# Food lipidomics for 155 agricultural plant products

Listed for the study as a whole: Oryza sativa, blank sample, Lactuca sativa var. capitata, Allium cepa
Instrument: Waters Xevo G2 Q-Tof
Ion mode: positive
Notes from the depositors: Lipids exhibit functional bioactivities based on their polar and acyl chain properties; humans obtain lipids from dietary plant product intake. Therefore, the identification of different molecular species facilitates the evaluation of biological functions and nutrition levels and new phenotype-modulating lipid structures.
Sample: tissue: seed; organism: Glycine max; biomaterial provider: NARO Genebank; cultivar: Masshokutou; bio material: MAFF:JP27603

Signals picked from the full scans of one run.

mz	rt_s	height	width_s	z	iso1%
201.1117	140	1.1e3	11	-	-
185.1185	140	1.1e3	5	-	-
245.2275	140	1.1e3	3	-	-
229.1428	140	1.1e3	4	-	-
197.1169	140	7.8e2	4	-	-
276.1437	140	7.4e2	8	-	-
567.3766	140	6.6e2	2	-	-
227.1286	140	2.4e3	12	-	-
209.1157	140	1.3e3	2	-	-
245.1382	140	1.1e3	4	-	-
269.1818	140	6.3e2	2	-	-
255.2371	140	6.3e2	5	-	-
337.2740	141	2.2e3	3	1	32
281.2509	141	1.4e3	3	1	11
205.0828	141	1.0e3	5	-	-
251.1802	141	8.8e2	3	-	-
195.1408	141	7.7e2	4	-	-
386.3296	141	7.1e2	3	-	-
195.1023	141	6.9e2	11	-	-
239.1582	141	1.1e3	2	-	-
274.1697	141	8.6e2	3	-	-
169.1226	141	8.5e2	3	-	-
280.2632	141	7.6e2	5	-	-
155.0710	141	7.6e2	9	-	-
846.5537	142	2.1e3	5	-	-
269.2442	142	1.1e3	2	-	-
830.5658	142	1.1e3	6	-	-
229.1050	142	5.9e2	3	-	-
285.1672	142	6.3e2	4	-	-
274.1615	142	6.3e2	4	-	-
227.2047	142	5.9e2	2	-	-
239.1260	142	5.7e2	3	-	-
129.1023	142	8.8e2	9	-	-
115.0754	142	7.0e2	7	-	-
153.0919	143	9.0e2	4	-	-
272.1487	143	7.3e2	5	-	-
283.1551	143	7.1e2	11	-	-
193.1395	143	6.8e2	4	-	-
295.1926	143	6.1e2	2	-	-
181.1206	143	5.7e2	5	-	-
171.1484	143	1.1e3	4	-	-
179.1053	143	9.9e2	2	-	-
244.1554	143	9.2e2	3	-	-
262.1660	143	8.3e2	2	-	-
318.1855	143	7.2e2	5	-	-
123.0803	143	1.4e3	8	-	-
237.1487	143	6.7e2	9	-	-
832.5649	143	5.8e2	3	-	-
288.1840	143	8.2e2	6	-	-
127.0758	143	7.4e2	5	-	-
297.2816	143	6.2e2	3	-	-
309.2232	143	5.8e2	1	-	-
228.1946	144	1.7e3	2	-	-
253.1430	144	9.8e2	10	-	-
211.1013	144	7.8e2	2	-	-
169.1217	144	7.3e2	3	-	-
199.1324	144	6.9e2	3	-	-
243.1221	144	7.7e2	6	-	-
171.0999	144	7.5e2	2	-	-
227.1339	145	1.2e3	3	-	-
197.1193	145	9.2e2	5	-	-
804.5405	145	7.8e2	3	-	-
846.5677	145	7.6e2	2	-	-
213.1172	145	6.0e2	3	-	-
147.9314	146	2.2e3	21	-	-
245.1351	146	6.7e2	5	-	-
139.1144	146	5.9e2	4	-	-
195.1367	146	9.2e2	4	-	-
269.1741	146	6.9e2	2	-	-
714.4896	146	6.6e2	6	-	-
267.1560	146	9.6e2	2	-	-
253.1791	146	8.7e2	7	-	-
111.0803	146	7.9e2	4	-	-
151.1040	147	9.0e2	3	-	-
251.1315	147	6.8e2	2	-	-
199.0987	147	6.4e2	7	-	-
185.1159	147	1.4e3	12	-	-
269.2490	147	1.2e3	2	-	-
353.3382	147	1.1e3	5	-	-
239.1309	147	7.4e2	5	-	-
149.9326	147	1.6e3	3	-	-
391.2854	147	1.2e3	3	-	-
213.1131	147	1.0e3	6	-	-
770.4897	147	8.8e2	1	-	-
846.5484	147	7.5e2	3	-	-
103.1099	147	6.6e2	2	-	-
813.5390	147	1.1e3	2	-	-
119.0871	147	6.7e2	5	-	-
257.1424	147	5.7e2	4	-	-
276.1398	148	7.7e2	2	-	-
255.1895	148	6.8e2	1	-	-
211.0981	148	6.7e2	3	-	-
828.5414	148	6.5e2	3	-	-
482.3235	148	1.1e3	3	-	-
285.1701	148	1.1e3	3	-	-
311.2959	148	8.8e2	2	-	-
245.1399	148	8.7e2	6	-	-
318.1917	148	6.2e2	8	-	-
271.1574	148	5.8e2	5	-	-
566.3721	148	8.4e2	2	-	-
213.1467	148	7.1e2	2	-	-
759.4934	148	5.9e2	3	-	-
808.5455	148	1.7e3	1	-	-
171.1480	148	1.0e3	5	-	-
185.0771	148	6.4e2	3	-	-
171.1043	149	8.7e2	2	-	-
288.1824	149	8.0e2	6	-	-
225.1484	149	6.6e2	14	-	-
121.1224	149	1.0e3	7	-	-
179.1064	149	9.6e2	2	-	-
225.1093	149	8.9e2	2	-	-
195.1020	149	7.4e2	4	-	-
391.2979	149	7.0e2	2	-	-
149.9343	149	1.7e3	2	-	-
205.0870	149	1.4e3	15	-	-
808.5745	149	1.2e3	3	-	-
151.0942	149	7.7e2	2	-	-
283.2580	150	9.8e2	2	-	-
243.1275	150	5.7e2	2	-	-
353.3446	150	1.3e3	3	-	-
237.1706	150	7.8e2	1	-	-
251.1639	150	5.9e2	3	-	-
157.0862	150	1.1e3	4	-	-
139.0446	150	1.1e3	2	-	-
809.5729	150	1.1e3	4	-	-
241.1460	150	8.7e2	5	-	-
167.0728	150	6.1e2	2	-	-
391.2753	150	1.4e3	3	-	-
269.2479	150	9.9e2	12	-	-
262.1647	150	9.9e2	5	-	-
815.5663	150	8.1e2	3	-	-
302.2020	150	7.8e2	2	-	-
213.1519	150	7.2e2	2	-	-
211.0940	150	7.1e2	1	-	-
165.0909	150	6.9e2	5	-	-
243.1220	150	6.4e2	3	-	-
784.5006	150	6.2e2	1	-	-
246.1686	151	8.0e2	4	-	-
812.5256	151	1.1e3	2	-	-
199.1731	151	6.7e2	4	-	-
211.1331	151	2.1e3	23	-	-
197.1550	151	6.6e2	7	-	-
185.0843	151	6.0e2	2	-	-
379.2849	151	1.7e3	1	1	42
239.1267	151	7.7e2	3	-	-
151.0973	151	7.7e2	10	-	-
197.1165	152	9.3e2	3	-	-
283.2641	152	8.8e2	4	-	-
193.1475	152	7.7e2	5	-	-
260.1449	152	7.4e2	2	-	-
846.5446	152	6.4e2	3	-	-
171.1012	152	7.5e2	3	-	-
201.1157	152	7.1e2	3	-	-
127.0765	152	6.1e2	2	-	-
229.1411	152	1.5e3	3	-	-
153.0908	152	1.1e3	3	-	-
271.1514	152	8.3e2	6	-	-
137.0986	152	7.6e2	5	-	-
280.1626	152	6.3e2	2	-	-
813.5347	152	9.8e2	3	-	-
139.0753	152	9.6e2	8	-	-
256.1569	152	8.6e2	2	-	-
237.1520	152	8.0e2	3	-	-
223.1311	152	7.0e2	5	-	-
830.5515	152	6.9e2	3	-	-
253.1461	152	6.8e2	3	-	-
815.5599	152	6.8e2	5	-	-
257.1375	152	5.7e2	5	-	-
331.2872	153	1.5e3	3	-	-
201.1111	153	9.4e2	3	-	-
153.0951	153	6.0e2	5	-	-
156.0764	153	5.9e2	3	-	-
155.1065	153	2.1e3	4	-	-
583.4201	153	9.0e2	2	-	-
141.0900	153	9.0e2	3	-	-
223.1354	153	8.0e2	7	-	-
127.1122	153	6.0e2	9	-	-
244.1551	153	9.6e2	3	-	-
241.1424	153	8.7e2	7	-	-
584.4170	153	6.2e2	4	-	-
336.3220	154	1.3e3	1	-	-
353.3399	154	1.3e3	4	-	-
139.0403	154	1.0e3	2	-	-
337.3268	154	9.0e2	2	-	-
181.1214	154	8.0e2	2	-	-
227.1989	154	7.6e2	5	-	-
243.1262	154	6.0e2	2	-	-
812.5329	154	2.0e3	2	-	-
183.0995	154	1.7e3	6	-	-
228.1942	154	1.6e3	2	-	-
414.3206	154	7.2e2	3	-	-
193.1236	154	7.2e2	5	-	-
812.5424	154	2.2e3	4	1	51
215.1301	154	9.4e2	5	-	-
239.1586	154	7.6e2	4	-	-
171.1483	154	1.3e3	2	-	-
674.4631	155	9.0e2	3	1	59
225.1130	155	9.0e2	2	-	-
211.0979	155	8.1e2	8	-	-
199.1690	155	7.8e2	7	-	-
111.0775	155	8.3e2	2	-	-
185.0809	155	6.3e2	5	-	-
143.0695	155	6.0e2	2	-	-
285.1700	155	6.0e2	3	-	-
205.0884	155	1.0e3	4	-	-
814.5430	155	9.1e2	4	-	-
157.0849	155	1.1e3	3	-	-
225.1065	156	1.0e3	2	-	-
832.5650	156	9.7e2	2	-	-
270.2787	156	6.7e2	5	-	-
199.0999	156	6.2e2	3	-	-
304.1757	156	1.0e3	7	-	-
293.1723	156	8.3e2	4	-	-
171.1006	156	8.3e2	2	-	-
137.0956	156	7.6e2	3	-	-
244.1578	156	6.9e2	6	-	-
163.1377	156	6.4e2	2	-	-
257.1359	156	6.2e2	7	-	-
280.1625	156	5.9e2	2	-	-
125.0990	156	5.8e2	2	-	-
149.9308	157	2.1e3	9	-	-
229.1438	157	1.2e3	5	-	-
283.2553	157	1.1e3	3	-	-
601.4401	157	9.9e2	4	-	-
246.1681	157	9.0e2	2	-	-
243.1252	157	6.4e2	1	-	-
190.9576	157	1.2e3	6	-	-
199.1364	157	6.8e2	12	-	-
602.4347	157	6.6e2	5	-	-
405.2579	157	5.7e2	3	-	-
271.2714	157	1.9e3	7	-	-
195.1386	157	1.0e3	3	-	-
141.0932	157	7.5e2	6	-	-
146.9821	157	6.0e2	9	-	-
244.1516	157	1.0e3	4	-	-
353.3442	157	8.9e2	4	-	-
111.0816	157	6.5e2	4	-	-
213.1420	157	6.2e2	4	-	-
123.0829	158	7.9e2	10	-	-
311.2952	158	1.0e3	15	-	-
303.2895	158	9.3e2	2	-	-
251.1306	158	7.8e2	4	-	-
220.1220	158	5.7e2	5	-	-
271.2773	159	1.4e3	11	-	-
253.1426	159	9.1e2	4	-	-
812.5587	159	6.5e2	4	-	-
304.2601	159	6.0e2	4	-	-
139.0464	160	9.5e2	3	-	-
241.1101	160	7.8e2	3	-	-
171.0638	160	6.5e2	4	-	-
269.1380	160	6.4e2	4	-	-
205.0854	160	1.3e3	6	-	-
251.1861	160	1.3e3	11	-	-
288.1811	160	7.7e2	3	-	-
395.2562	160	6.6e2	2	-	-
187.0973	161	9.1e2	11	-	-
318.1843	161	8.3e2	4	-	-
241.1449	161	8.1e2	6	-	-
195.1281	161	7.5e2	4	-	-
190.9567	161	2.2e3	5	-	-
391.2847	161	1.8e3	12	1	39
374.3314	161	1.1e3	3	-	-
255.1607	161	1.1e3	13	-	-
153.0900	161	9.2e2	10	-	-
353.3383	161	8.0e2	4	-	-
119.0901	161	7.3e2	16	-	-
181.1259	161	6.4e2	5	-	-
283.1522	161	5.9e2	5	-	-
293.1805	161	7.2e2	2	-	-
199.0940	161	6.3e2	6	-	-
1173.0249	161	5.8e2	2	-	-
524.3915	161	9.9e2	1	-	-
193.1257	161	6.7e2	7	-	-
229.1411	162	1.2e3	4	-	-
225.1122	162	9.1e2	4	-	-
262.1689	162	7.7e2	3	-	-
185.0802	162	6.6e2	5	-	-
269.1445	162	6.3e2	9	-	-
173.1164	162	9.1e2	2	-	-
227.2008	162	6.5e2	3	-	-
318.1905	162	6.1e2	3	-	-
295.2171	162	8.5e2	4	-	-
201.1085	163	1.1e3	2	-	-
115.0796	163	6.3e2	2	-	-
141.0939	163	8.4e2	3	-	-
267.1406	163	7.2e2	3	-	-
245.1445	163	6.9e2	3	-	-
137.0976	163	7.4e2	10	-	-
812.5410	163	8.2e2	6	-	-
239.1270	163	7.1e2	5	-	-
302.1916	163	5.8e2	2	-	-
147.9316	164	2.2e3	34	-	-
262.1647	164	8.2e2	1	-	-
255.1237	164	8.1e2	3	-	-
255.2303	164	6.2e2	2	-	-
309.2747	164	6.1e2	1	-	-
267.1599	164	5.7e2	2	-	-
183.1022	164	2.2e3	101	-	-
678.4795	164	6.0e2	5	-	-
269.2496	164	7.9e2	5	-	-
280.1611	164	6.7e2	8	-	-
203.0900	164	6.7e2	3	-	-
237.1815	164	6.3e2	2	-	-
384.3498	165	1.9e3	3	-	-
391.2944	165	1.6e3	3	-	-
157.0872	165	1.2e3	11	-	-
201.1128	165	9.5e2	3	-	-
113.0613	165	8.4e2	3	-	-
789.5568	165	8.3e2	1	1	54
776.5124	165	6.6e2	1	-	-
788.5348	165	1.6e3	2	-	-
262.1624	165	8.3e2	3	-	-
900.7968	165	6.6e2	1	-	-
169.1222	165	1.2e3	2	-	-
213.1142	165	1.1e3	5	-	-
246.1716	165	9.5e2	3	-	-
225.1484	165	7.1e2	8	-	-
223.1369	165	6.3e2	2	-	-
897.7638	165	6.1e2	2	-	-
788.5421	165	1.6e3	4	-	-
199.0978	165	8.5e2	9	-	-
153.0924	165	7.0e2	4	-	-
970.6138	165	6.5e2	4	-	-
139.0513	166	1.1e3	4	-	-
262.1681	166	1.0e3	3	-	-
197.1182	166	9.8e2	8	-	-
298.2731	166	9.0e2	3	-	-
269.1393	166	7.5e2	3	-	-
243.1244	166	7.1e2	2	-	-
385.3482	166	6.7e2	2	-	-
241.1389	166	6.6e2	3	-	-
135.1033	166	5.8e2	3	-	-
173.1346	166	1.3e3	2	-	-
338.3445	166	1.2e3	3	-	-
146.9808	166	8.6e2	2	-	-
111.0813	166	7.9e2	6	-	-
226.1823	166	7.7e2	4	-	-
234.1360	166	7.4e2	2	-	-
283.1549	166	7.2e2	5	-	-
179.1066	166	7.1e2	7	-	-
213.1482	166	7.1e2	2	-	-
227.1624	166	6.7e2	5	-	-
896.7732	166	5.8e2	2	-	-
270.2407	166	5.7e2	4	-	-
173.1274	166	9.6e2	3	-	-
129.1021	166	8.9e2	9	-	-
271.2290	166	7.4e2	3	-	-
789.5418	166	6.7e2	1	-	-
185.0843	166	6.5e2	3	-	-
444.3751	167	1.7e3	3	-	-
816.5552	167	1.5e3	2	-	-
408.3077	167	1.4e3	2	-	-
227.2033	167	7.0e2	2	-	-
193.1586	167	6.6e2	2	-	-
796.5471	167	6.3e2	2	-	-
181.0888	167	5.9e2	3	-	-
244.1904	167	1.1e3	3	-	-
205.0857	167	9.5e2	4	-	-
245.1335	167	9.2e2	5	-	-
191.1404	167	8.2e2	2	-	-
271.1533	167	7.1e2	4	-	-
600.4128	167	1.8e3	2	-	-
229.1968	167	1.6e3	3	-	-
209.1534	167	1.5e3	4	-	-
602.4237	167	1.3e3	4	-	-
288.1818	167	7.5e2	5	-	-
269.1784	167	6.9e2	2	-	-
218.1454	167	6.7e2	2	-	-
338.3400	168	1.3e3	2	-	-
119.0875	168	1.2e3	4	-	-
795.5372	168	1.7e3	3	-	-
167.1066	168	1.3e3	14	-	-
682.5211	168	9.1e2	4	-	-
788.5294	168	8.7e2	3	-	-
392.2834	168	6.9e2	4	-	-
246.1732	168	6.8e2	2	-	-
229.1440	168	1.3e3	8	-	-
245.1403	168	6.2e2	2	-	-
384.3488	168	2.3e3	10	-	-
123.0804	168	1.2e3	20	-	-
812.5476	168	9.8e2	1	-	-
260.1523	168	8.4e2	2	-	-
253.1444	168	7.5e2	5	-	-
243.1208	168	6.8e2	4	-	-
229.1084	168	5.7e2	2	-	-
209.1188	169	9.3e2	21	-	-
193.1412	169	8.8e2	2	-	-
139.0421	169	7.8e2	4	-	-
188.9577	169	1.5e3	10	-	-
129.1050	169	1.4e3	2	-	-
815.5513	169	7.7e2	2	-	-
185.1187	169	7.3e2	2	-	-
442.4022	169	7.0e2	1	-	-
284.2910	169	8.7e2	3	-	-
269.2381	169	7.1e2	2	-	-
193.1547	169	6.6e2	2	-	-
199.1715	170	6.8e2	9	-	-
237.1480	170	9.7e2	4	-	-
121.1227	170	9.2e2	10	-	-
271.1582	170	6.1e2	1	-	-
